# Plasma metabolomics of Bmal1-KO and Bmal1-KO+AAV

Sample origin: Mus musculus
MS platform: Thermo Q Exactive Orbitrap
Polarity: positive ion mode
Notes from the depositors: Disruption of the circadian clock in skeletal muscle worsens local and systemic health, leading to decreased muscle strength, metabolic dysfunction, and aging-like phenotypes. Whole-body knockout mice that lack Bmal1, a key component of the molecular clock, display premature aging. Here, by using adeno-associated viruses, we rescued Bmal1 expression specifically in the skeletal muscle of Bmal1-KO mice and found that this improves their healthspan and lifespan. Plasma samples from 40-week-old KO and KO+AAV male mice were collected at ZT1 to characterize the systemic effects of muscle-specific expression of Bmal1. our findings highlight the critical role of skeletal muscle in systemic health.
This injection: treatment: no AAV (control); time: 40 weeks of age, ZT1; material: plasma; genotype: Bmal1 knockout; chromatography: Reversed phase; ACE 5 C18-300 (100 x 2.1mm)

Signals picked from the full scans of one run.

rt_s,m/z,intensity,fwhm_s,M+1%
9,127.075,3.0e5,31,-
9,137.060,1.4e5,34,-
9,141.127,1.2e5,33,-
10,158.002,6.3e5,30,-
10,120.024,5.8e5,29,-
10,129.091,5.3e5,30,8
10,114.091,4.2e5,36,-
10,99.044,3.7e5,35,7
10,217.106,2.9e5,35,-
10,153.054,2.1e5,23,9
10,183.101,1.6e5,35,11
10,148.039,1.3e5,34,-
10,111.044,1.3e5,35,-
10,87.044,6.6e5,34,-
10,221.153,4.4e5,35,16
10,130.008,4.0e5,29,-
10,169.122,1.9e5,35,-
10,215.163,1.3e5,33,-
10,122.019,1.3e5,31,-
10,85.065,1.9e5,34,-
12,148.018,1.8e5,28,-
12,235.168,1.3e5,35,-
12,146.961,1.3e5,31,-
12,161.969,5.2e5,28,-
12,117.055,2.3e5,34,-
12,163.964,2.1e5,29,-
12,125.060,2.0e5,34,-
12,113.096,1.8e5,35,-
12,207.174,1.2e5,32,17
13,116.053,5.2e5,27,-
13,117.091,2.9e5,31,-
13,83.086,1.1e5,34,-
14,103.039,2.7e5,34,-
14,85.029,2.1e5,33,-
14,131.106,1.4e5,30,-
14,123.044,8.8e5,32,-
14,145.122,3.1e5,33,-
14,144.956,2.8e5,30,-
14,109.065,1.2e5,34,-
14,111.117,2.2e5,34,-
15,135.945,3.0e5,28,-
15,129.127,2.0e5,34,-
15,107.950,1.4e5,30,-
15,183.080,1.3e5,33,15
15,127.039,1.3e5,33,-
15,139.075,1.2e5,33,-
15,163.940,1.0e5,27,-
15,89.060,3.1e5,32,-
15,139.039,1.5e5,34,-
15,119.034,1.3e5,29,-
15,103.076,2.4e5,28,7
16,115.039,1.3e5,33,-
17,159.137,1.6e5,30,-
21,162.967,3.1e5,28,-
23,97.008,1.4e5,22,-
28,139.982,3.1e5,32,-
28,106.992,1.3e5,23,-
28,219.174,4.3e5,35,-
28,163.111,2.8e5,32,-
28,159.065,1.1e5,34,-
28,125.002,1.5e5,22,-
30,156.042,7.9e5,31,-
36,146.165,4.2e5,6,11
36,82.021,1.3e5,2,-
37,99.034,1.1e5,1,-
37,159.013,2.0e5,4,-
37,73.532,4.6e5,1,-
37,97.534,3.0e5,3,-
37,103.521,1.3e5,4,-
37,90.020,2.3e5,4,-
37,124.024,1.7e5,3,-
37,84.038,1.4e5,2,-
37,99.081,3.5e5,33,-
37,91.543,1.9e5,4,-
37,174.991,1.6e5,3,-
37,74.531,1.1e5,2,-
38,107.049,6.0e5,32,-
38,112.013,5.1e5,3,6
38,86.026,2.4e5,4,-
38,73.065,2.3e5,32,-
38,101.528,1.8e5,4,-
38,101.025,1.7e5,4,-
38,182.962,1.6e5,4,-
38,170.040,1.0e5,3,-
38,133.998,5.0e5,3,-
38,169.045,3.2e5,4,-
38,94.045,2.9e5,4,-
38,115.988,2.7e5,3,-
38,118.035,2.3e5,3,-
38,115.495,1.5e5,3,-
38,71.050,1.2e5,32,-
38,177.024,1.2e5,4,-
38,171.991,7.8e5,4,-
38,129.979,6.5e5,3,-
38,73.532,6.2e5,1,-
38,100.033,4.3e5,4,-
38,97.029,3.2e5,32,-
38,124.500,2.4e5,4,-
38,80.016,2.0e5,3,-
38,147.989,2.0e5,3,-
38,83.015,1.9e5,3,-
38,146.996,1.6e5,3,-
38,224.989,1.3e5,3,-
38,187.081,1.2e5,4,-
38,200.937,1.1e5,3,-
38,136.008,4.9e5,3,-
38,82.023,3.8e5,3,-
38,88.525,3.2e5,4,-
38,243.000,3.0e5,3,-
38,261.004,2.5e5,3,-
38,162.007,2.5e5,4,-
38,176.022,1.8e5,3,-
38,87.526,1.8e5,3,-
38,106.963,1.8e5,3,-
38,84.038,1.6e5,2,-
38,239.966,6.6e5,3,-
38,84.081,5.9e5,33,-
38,223.988,4.0e5,3,-
38,144.992,3.7e5,3,17
38,142.035,3.4e5,4,-
38,243.996,3.3e5,3,20
38,145.034,3.0e5,4,-
38,201.973,2.0e5,3,-
38,161.011,2.0e5,3,-
38,79.517,1.8e5,3,-
38,89.545,1.3e5,4,-
38,223.063,1.3e5,31,-
38,132.020,1.1e5,4,-
39,200.972,7.3e5,3,-
39,147.025,4.0e5,4,-
39,91.025,3.5e5,3,-
39,116.985,3.2e5,3,-
39,88.953,2.8e5,3,-
39,102.022,2.7e5,3,-
39,91.524,2.5e5,3,-
39,97.992,2.3e5,4,-
39,88.521,2.3e5,4,-
39,72.009,2.2e5,3,-
39,175.025,1.8e5,3,-
39,202.970,1.7e5,3,15
39,127.003,1.7e5,3,-
39,220.182,1.5e5,36,-
39,137.132,1.4e5,34,-
39,255.943,1.2e5,3,-
39,95.031,1.2e5,3,-
39,163.002,1.1e5,3,-
39,234.960,7.6e5,4,18
39,102.034,6.9e5,3,-
39,134.995,6.2e5,3,-
39,71.030,4.7e5,3,-
39,70.515,4.0e5,3,-
39,91.054,3.1e5,35,-
39,371.100,3.1e5,32,41
39,257.976,3.1e5,3,-
39,70.980,2.7e5,3,-
39,93.016,1.7e5,3,-
39,166.986,1.4e5,3,-
39,328.896,1.3e5,2,-
39,96.531,1.2e5,4,-
39,126.983,1.1e5,3,-
39,225.986,1.0e5,3,-
39,198.939,6.6e5,3,14
39,129.052,4.3e5,6,-
39,116.071,3.1e5,2,-
39,156.042,9.0e5,3,-
39,232.927,6.9e5,3,-
39,157.083,4.9e5,5,-
39,239.088,2.3e5,6,-
39,250.937,1.3e5,2,-
39,346.907,1.3e5,1,-
40,266.926,5.8e5,1,14
40,282.904,3.9e5,1,-
40,250.949,1.1e5,1,-
40,420.900,1.0e5,1,-
40,334.913,5.8e5,1,19
40,402.901,4.3e5,1,17
40,268.959,3.7e5,1,-
40,350.890,3.5e5,1,-
40,284.937,3.5e5,1,20
40,318.936,3.5e5,1,29
40,154.980,3.2e5,2,-
40,470.888,2.8e5,1,28
40,130.086,2.5e5,3,-
40,418.878,2.4e5,1,-
40,136.969,2.3e5,2,-
40,538.875,1.9e5,1,-
40,386.923,1.8e5,1,-
40,171.099,1.4e5,7,-
40,486.865,1.3e5,1,-
40,454.911,1.3e5,1,41
40,269.960,1.2e5,1,-
40,270.957,1.1e5,1,-
40,522.898,1.1e5,1,-
40,554.852,1.1e5,1,-
40,622.840,1.1e5,1,-
40,170.957,5.5e5,2,-
40,83.022,3.8e5,2,-
40,606.862,2.1e5,1,-
40,674.849,1.6e5,1,-
40,742.836,1.5e5,1,28
40,590.884,1.0e5,1,-
40,492.882,7.6e5,2,10
40,544.892,6.4e5,2,23
40,476.905,6.4e5,2,23
40,612.879,5.7e5,2,20
40,560.869,5.6e5,2,-
40,440.869,2.2e5,2,-
40,508.856,1.2e5,2,-
40,952.817,1.2e5,2,-
41,628.856,4.9e5,2,-
41,680.867,4.2e5,2,27
41,304.894,4.1e5,2,-
41,764.831,3.9e5,2,-
41,748.854,3.6e5,2,20
41,832.818,3.0e5,2,-
41,631.865,1.1e5,2,-
41,725.858,1.1e5,1,74
41,696.844,5.3e5,2,-
41,816.842,3.1e5,2,28
41,699.853,2.5e5,1,25
41,884.829,1.9e5,2,-
41,900.806,1.9e5,2,-
41,665.858,1.8e5,2,-
41,372.882,1.6e5,2,-
41,801.832,1.2e5,1,-
41,691.864,1.2e5,1,-
41,759.851,1.1e5,1,-
41,968.791,1.1e5,2,-
41,546.892,1.1e5,2,-
41,426.890,1.0e5,1,-
41,673.846,1.0e5,1,-
41,804.845,3.3e5,1,-
41,600.880,2.2e5,1,-
41,880.816,2.1e5,1,-
41,733.845,1.6e5,2,-
41,767.839,1.2e5,2,-
41,745.344,1.1e5,1,62
41,141.088,5.9e5,5,9
41,872.831,2.1e5,1,-
41,854.810,7.1e5,1,16
41,974.811,6.1e5,2,19
41,736.856,4.8e5,2,-
41,676.855,4.6e5,1,-
41,668.868,4.5e5,2,17
41,922.798,4.0e5,1,28
41,710.849,3.9e5,1,29
41,812.830,3.4e5,1,-
41,642.861,3.0e5,1,-
41,608.868,2.3e5,1,-
41,846.824,2.2e5,1,31
41,752.830,2.0e5,1,37
41,165.088,1.9e5,6,-
41,940.818,1.8e5,1,-
41,181.083,1.4e5,6,-
41,703.361,1.3e5,1,-
41,737.355,1.2e5,1,-
41,914.810,1.2e5,1,-
41,820.817,1.2e5,1,-
41,711.349,1.0e5,1,108
41,888.804,1.0e5,1,-
42,786.822,9.6e5,1,14
42,394.873,7.3e5,2,-
42,462.860,7.0e5,2,-
42,190.911,5.8e5,3,-
42,744.842,4.1e5,2,17
42,326.885,3.9e5,2,-
42,239.161,3.5e5,6,16
42,530.847,2.8e5,2,-
42,990.784,2.5e5,1,-
42,684.841,2.4e5,1,-
42,734.808,2.1e5,1,-
42,179.104,1.5e5,6,-
42,413.265,1.5e5,6,43
42,574.874,1.0e5,1,-
42,598.835,2.3e5,1,-
42,185.041,2.2e5,5,-
42,666.821,1.9e5,1,-
42,237.146,1.7e5,5,-
42,629.860,1.7e5,1,-
42,697.848,1.6e5,1,-
42,802.795,1.5e5,1,-
42,155.067,1.5e5,6,-
42,164.920,1.4e5,1,-
42,135.002,1.4e5,4,-
42,393.081,1.4e5,4,-
42,396.872,1.4e5,1,-
42,167.067,1.2e5,5,-
42,177.088,1.2e5,6,-
42,193.083,1.1e5,4,-
42,726.821,1.1e5,1,-
42,828.807,8.5e5,1,-
42,558.855,5.8e5,1,-
42,626.843,5.6e5,1,-
42,640.819,4.9e5,1,-
42,708.808,4.9e5,1,-
42,896.793,4.4e5,1,-
42,762.817,4.0e5,1,-
42,844.781,2.9e5,1,-
42,710.800,1.9e5,1,-
42,151.072,1.7e5,6,-
42,82.027,1.5e5,6,-
42,137.057,1.2e5,4,-
42,658.839,1.2e5,1,-
42,682.803,8.8e5,1,-
42,370.867,7.7e5,1,-
42,750.791,7.5e5,1,-
42,504.844,7.1e5,1,-
42,616.814,6.6e5,1,-
42,684.799,6.3e5,1,-
42,438.855,6.2e5,1,-
42,572.832,5.2e5,1,-
42,698.779,3.1e5,1,-
42,630.790,3.1e5,1,-
42,506.842,3.0e5,1,-
42,452.831,2.1e5,1,-
42,164.929,1.8e5,2,-
42,167.106,1.5e5,40,-
42,536.800,9.5e5,1,-
42,428.826,8.4e5,1,-
42,548.826,8.1e5,1,-
42,300.883,8.1e5,1,-
42,604.787,7.3e5,1,-
42,606.785,7.0e5,1,-
42,672.775,6.2e5,1,-
42,674.771,6.1e5,1,-
42,494.816,5.6e5,1,-
42,664.742,5.2e5,1,-
42,742.758,4.6e5,1,-
42,496.813,4.5e5,1,-
42,740.763,4.3e5,1,-
42,562.802,4.0e5,1,-
42,732.730,3.9e5,1,-
42,302.880,3.6e5,1,-
42,414.848,3.3e5,1,-
42,622.758,3.1e5,1,-
42,540.795,3.1e5,1,-
42,620.761,3.0e5,1,-
42,564.800,2.9e5,1,-
42,690.744,2.8e5,1,-
42,790.687,2.7e5,1,-
42,384.843,2.3e5,1,-
42,482.835,2.0e5,1,-
42,316.857,1.5e5,2,-
42,327.050,1.5e5,4,-
42,193.119,1.3e5,5,-
43,538.797,9.5e5,1,-
43,528.769,9.4e5,1,-
43,191.076,9.0e5,2,-
43,360.838,8.6e5,2,-
43,526.771,7.8e5,1,-
43,596.756,6.9e5,1,-
43,594.758,5.1e5,1,-
43,484.787,5.0e5,1,-
43,654.714,4.7e5,1,-
43,472.807,4.4e5,1,-
43,612.730,4.2e5,1,-
43,530.766,3.9e5,1,-
43,177.060,3.8e5,1,-
43,554.771,3.7e5,1,-
43,662.746,3.6e5,1,-
43,552.774,3.5e5,1,-
43,236.890,3.4e5,2,-
43,722.702,3.3e5,1,-
43,346.861,3.3e5,1,-
43,598.754,2.9e5,1,-
43,780.659,2.5e5,1,-
43,652.717,2.5e5,1,-
43,680.718,2.4e5,1,-
43,738.675,2.3e5,1,-
43,720.707,2.1e5,1,-
43,442.802,1.9e5,2,-
43,376.812,1.9e5,2,-
43,724.698,1.9e5,1,-
43,444.800,1.8e5,2,-
43,614.727,1.8e5,1,-
43,782.654,1.6e5,1,-
43,136.073,1.4e5,6,-
43,252.865,1.3e5,2,-
43,292.851,8.9e5,2,-
43,150.932,8.9e5,2,-
43,404.820,6.8e5,2,-
43,462.778,6.6e5,2,-
43,586.727,5.8e5,1,-
43,486.784,5.3e5,1,-
43,544.743,4.7e5,2,-
43,588.724,3.8e5,1,-
43,602.701,3.7e5,2,-
43,644.685,3.6e5,2,-
43,584.730,3.5e5,1,-
43,542.745,3.4e5,2,-
43,278.874,3.0e5,2,-
43,670.688,2.8e5,1,-
43,656.712,2.6e5,1,-
43,712.673,2.6e5,1,-
43,610.732,2.6e5,1,-
43,546.740,2.4e5,1,-
43,169.094,2.4e5,4,-
43,374.815,2.2e5,2,-
43,702.644,2.1e5,1,-
43,672.686,2.1e5,1,-
